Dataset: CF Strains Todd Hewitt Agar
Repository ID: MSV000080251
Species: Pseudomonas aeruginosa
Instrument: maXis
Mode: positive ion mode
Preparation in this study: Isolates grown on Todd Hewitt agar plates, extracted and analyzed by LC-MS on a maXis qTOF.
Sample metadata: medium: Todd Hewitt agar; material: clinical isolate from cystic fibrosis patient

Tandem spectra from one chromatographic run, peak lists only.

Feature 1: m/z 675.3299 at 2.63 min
115.085[9]
167.086[9]
228.133[10]
241.135[15]
244.131[20]
258.153[12]
259.088[12]
261.138[9]
269.124[12]
274.138[18]
303.121[10]
322.178[11]
332.142[19]
370.100[11]
372.068[10]
414.231[10]
444.260[13]
445.247[14]
511.252[11]
546.287[22]
559.317[11]
675.329[100]

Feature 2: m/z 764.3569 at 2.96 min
213.131[18]
215.139[34]
244.144[12]
260.123[100]
276.139[12]
314.172[13]
334.143[13]
401.694[14]
449.201[14]
455.217[24]
475.211[12]
477.195[14]
522.220[13]
603.322[13]
634.772[13]
659.313[16]
710.323[15]
755.338[13]
760.375[19]
761.366[12]
762.358[18]
764.361[79]

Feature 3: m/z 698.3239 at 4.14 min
124.034[10]
212.103[12]
212.138[13]
217.080[34]
217.130[15]
229.155[100]
230.106[16]
230.153[17]
288.122[11]
289.120[12]
367.225[10]
376.143[11]
380.679[10]
428.217[14]
440.247[22]
457.273[10]
462.231[19]
554.766[16]
570.776[10]
575.335[10]
584.324[12]
698.320[11]

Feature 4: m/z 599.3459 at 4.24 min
116.072[14]
215.135[10]
217.133[29]
229.152[12]
230.115[8]
245.127[22]
263.138[30]
264.142[8]
296.197[12]
314.176[8]
340.132[25]
360.190[100]
361.197[27]
367.270[8]
395.268[19]
459.201[11]
468.277[11]
486.269[11]
487.199[16]
496.311[8]
507.292[8]
525.306[11]

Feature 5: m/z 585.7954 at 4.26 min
115.061[15]
136.075[24]
155.099[15]
183.149[15]
211.143[16]
217.134[26]
229.153[19]
230.112[100]
245.130[25]
252.137[14]
289.160[22]
290.159[18]
306.149[20]
322.181[18]
326.172[16]
326.204[27]
337.224[14]
365.214[34]
366.227[20]
386.200[15]
430.187[14]
581.345[20]

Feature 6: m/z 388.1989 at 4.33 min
84.047[36]
116.070[33]
120.084[61]
149.024[100]
160.052[34]
171.151[54]
199.115[37]
205.131[48]
285.116[35]
293.321[35]
302.672[33]
321.138[42]
331.167[32]
341.179[35]
346.676[52]
347.167[52]
349.162[34]
359.654[53]
368.666[36]
369.176[55]
376.171[41]
385.282[33]

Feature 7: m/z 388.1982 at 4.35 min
133.074[44]
143.096[50]
149.024[89]
183.035[48]
186.081[45]
193.094[45]
193.210[50]
194.126[50]
199.146[45]
205.130[75]
221.052[50]
227.122[100]
229.149[53]
246.043[48]
269.110[44]
277.090[50]
320.656[51]
333.152[48]
361.658[52]
370.142[45]
375.658[65]
385.161[48]

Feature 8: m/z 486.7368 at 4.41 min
94.063[18]
139.086[21]
167.075[23]
188.140[41]
190.085[18]
205.118[21]
215.139[100]
229.154[82]
230.160[25]
244.122[19]
245.166[41]
246.163[23]
257.130[47]
273.161[84]
305.173[18]
309.146[48]
358.140[26]
374.205[77]
376.149[28]
402.126[26]
420.136[27]
461.240[33]

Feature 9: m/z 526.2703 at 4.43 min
86.099[12]
107.049[11]
114.089[13]
127.083[10]
155.080[19]
183.151[10]
211.143[11]
216.141[16]
217.129[25]
229.154[100]
245.127[12]
277.149[11]
286.173[18]
287.135[23]
291.223[9]
305.153[24]
383.227[38]
384.231[11]
389.162[10]
399.204[25]
402.198[12]
523.310[13]

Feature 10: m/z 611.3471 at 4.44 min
116.071[30]
159.088[20]
167.895[21]
205.089[18]
212.106[35]
245.111[100]
246.116[39]
287.146[20]
295.182[18]
296.192[21]
339.148[18]
354.178[20]
368.125[20]
391.786[19]
395.263[34]
433.195[27]
448.246[20]
481.104[19]
499.996[18]
553.273[27]
554.269[19]
583.327[39]

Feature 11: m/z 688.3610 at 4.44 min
49.997[8]
136.074[8]
183.147[13]
189.038[9]
230.113[100]
231.121[8]
255.165[13]
263.136[9]
302.132[8]
356.223[8]
360.189[14]
365.218[11]
424.237[9]
500.530[11]
538.775[9]
549.277[8]
581.353[8]
594.330[14]
609.340[8]
610.342[8]
663.355[9]
686.825[12]

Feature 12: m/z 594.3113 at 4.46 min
136.075[10]
214.169[8]
217.137[8]
226.114[7]
230.114[8]
242.180[8]
244.125[17]
245.113[100]
246.114[12]
264.156[7]
297.178[13]
342.181[14]
348.211[10]
372.213[7]
455.261[21]
456.259[12]
461.226[7]
556.329[8]
583.323[22]
584.337[16]
585.331[7]
592.310[7]

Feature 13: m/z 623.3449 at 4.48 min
168.109[8]
171.150[20]
172.151[9]
173.099[8]
183.149[14]
197.129[8]
199.143[100]
200.156[8]
227.101[12]
230.114[26]
245.112[9]
253.188[10]
298.213[22]
320.192[8]
342.193[7]
344.181[19]
365.218[14]
430.888[8]
474.745[58]
475.245[49]
475.749[10]
524.279[10]

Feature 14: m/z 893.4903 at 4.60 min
202.151[16]
244.119[18]
310.219[18]
325.189[20]
344.181[100]
360.192[92]
361.195[44]
429.734[19]
444.241[23]
459.260[28]
525.298[16]
640.325[16]
648.237[17]
664.847[21]
715.295[20]
739.431[17]
797.407[20]
809.909[17]
838.506[58]
839.502[24]
879.963[17]
893.498[24]

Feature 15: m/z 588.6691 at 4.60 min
101.073[16]
118.088[19]
120.081[19]
173.086[19]
183.113[29]
183.151[26]
199.110[17]
199.800[18]
215.137[20]
230.113[100]
231.114[18]
232.111[18]
277.011[17]
292.167[23]
307.184[17]
338.228[17]
342.171[25]
344.186[58]
365.221[48]
397.248[24]
475.909[19]
583.327[48]

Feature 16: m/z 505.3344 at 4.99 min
127.127[12]
149.024[11]
151.981[14]
162.200[12]
180.984[12]
189.164[14]
192.007[12]
210.904[13]
231.055[12]
231.122[17]
243.102[13]
288.013[12]
304.997[16]
307.101[13]
335.144[13]
369.110[12]
374.161[14]
376.684[14]
378.979[12]
381.907[12]
389.061[12]
505.336[100]

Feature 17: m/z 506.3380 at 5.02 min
62.931[28]
131.006[36]
132.083[27]
151.981[31]
158.913[31]
169.025[29]
217.939[29]
233.124[26]
256.941[31]
275.062[27]
281.109[30]
293.096[27]
301.103[27]
323.224[28]
331.225[28]
338.928[26]
339.229[29]
343.161[38]
370.153[29]
378.956[27]
404.483[29]
506.337[100]

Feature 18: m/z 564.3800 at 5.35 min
86.097[26]
133.035[22]
156.967[37]
182.085[29]
204.112[33]
256.970[22]
327.035[25]
327.815[27]
344.009[29]
346.932[22]
348.074[23]
395.898[28]
428.129[30]
434.184[22]
443.529[29]
453.986[29]
463.211[24]
472.351[24]
473.004[26]
518.217[34]
561.752[23]
564.382[100]

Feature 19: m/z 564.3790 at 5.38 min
101.070[78]
101.981[60]
149.939[63]
190.054[75]
224.238[81]
224.986[74]
235.199[77]
250.167[75]
259.167[75]
270.054[62]
270.812[62]
288.959[66]
305.702[86]
347.247[81]
353.191[75]
377.225[64]
378.055[62]
417.216[62]
433.124[62]
437.932[64]
461.197[73]
564.377[100]

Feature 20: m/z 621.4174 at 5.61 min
134.045[12]
177.079[12]
233.096[12]
256.858[9]
273.028[9]
278.969[9]
288.985[10]
313.945[10]
337.170[9]
340.658[10]
367.919[10]
398.159[9]
415.978[17]
419.232[11]
422.250[13]
455.982[9]
457.188[10]
493.003[10]
495.018[9]
510.111[10]
529.132[10]
621.416[100]

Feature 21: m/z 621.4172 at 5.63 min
149.014[6]
150.821[5]
155.080[5]
169.020[6]
302.952[7]
331.957[5]
332.950[6]
335.210[7]
348.322[7]
372.982[7]
412.503[7]
418.956[6]
430.930[6]
436.864[7]
452.013[8]
507.202[6]
513.071[6]
525.993[8]
533.038[5]
540.028[6]
616.161[6]
621.416[100]

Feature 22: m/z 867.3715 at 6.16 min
364.322[3]
437.188[4]
438.201[6]
453.167[100]
454.173[42]
455.166[23]
684.916[3]

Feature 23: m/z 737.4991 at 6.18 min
197.006[11]
223.046[17]
226.829[11]
227.129[13]
236.172[12]
247.076[19]
267.109[13]
274.001[12]
321.201[12]
323.302[11]
394.870[11]
435.975[11]
437.195[40]
438.203[31]
452.364[13]
452.977[12]
464.923[13]
570.145[13]
600.329[18]
600.894[11]
674.286[14]
737.497[100]

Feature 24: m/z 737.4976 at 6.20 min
151.013[9]
155.032[10]
167.015[9]
176.038[12]
237.061[8]
248.086[9]
272.165[11]
292.218[8]
304.039[10]
323.141[8]
379.288[7]
437.194[14]
446.010[8]
457.889[8]
478.001[8]
480.333[8]
485.944[7]
512.989[9]
534.893[10]
547.927[9]
563.329[8]
737.501[100]

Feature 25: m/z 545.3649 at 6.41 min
130.997[11]
149.013[16]
222.886[12]
239.175[10]
287.963[10]
291.947[11]
306.833[9]
318.960[14]
323.964[11]
334.137[9]
358.991[9]
363.904[11]
384.144[14]
384.927[9]
392.661[13]
395.210[11]
395.451[11]
399.068[13]
503.323[10]
504.662[11]
542.313[9]
545.365[100]

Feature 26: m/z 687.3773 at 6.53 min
317.143[9]
318.146[4]
335.153[25]
336.154[4]
353.068[3]
353.164[15]
353.311[3]
354.167[7]
409.190[100]
410.191[25]
411.194[4]
413.177[4]
413.268[5]
549.490[4]
595.332[5]
596.326[4]

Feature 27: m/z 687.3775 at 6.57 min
101.056[4]
129.118[5]
133.083[5]
169.015[4]
280.098[5]
317.142[6]
335.153[23]
336.159[5]
347.680[5]
353.163[10]
354.172[6]
380.676[5]
409.190[100]
409.232[5]
409.260[8]
410.196[17]
413.266[6]
540.290[5]
550.835[4]
571.166[6]
620.218[5]
685.444[5]

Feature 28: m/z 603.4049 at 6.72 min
128.077[16]
142.934[11]
144.087[11]
213.011[15]
228.978[12]
246.989[11]
288.152[13]
290.085[14]
293.941[13]
294.835[12]
309.181[15]
314.288[15]
316.855[11]
341.264[16]
371.176[13]
480.225[11]
491.187[11]
493.993[14]
515.158[15]
560.235[13]
574.807[11]
603.407[100]

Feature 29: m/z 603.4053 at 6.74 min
130.997[6]
144.111[6]
191.809[7]
247.076[6]
279.142[7]
327.333[16]
357.155[7]
371.152[9]
375.215[6]
398.231[8]
442.989[8]
479.345[7]
502.071[9]
508.927[10]
509.142[6]
515.141[7]
519.135[7]
529.089[7]
561.352[7]
568.267[8]
600.349[9]
603.409[100]

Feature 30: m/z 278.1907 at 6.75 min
93.034[10]
105.068[11]
109.031[13]
119.957[8]
121.031[34]
122.028[11]
124.023[14]
128.987[8]
129.073[13]
141.006[9]
149.024[100]
150.030[10]
163.107[12]
190.108[16]
191.083[12]
194.079[8]
196.064[8]
201.041[10]
203.084[10]
207.116[9]
217.139[8]
218.130[12]
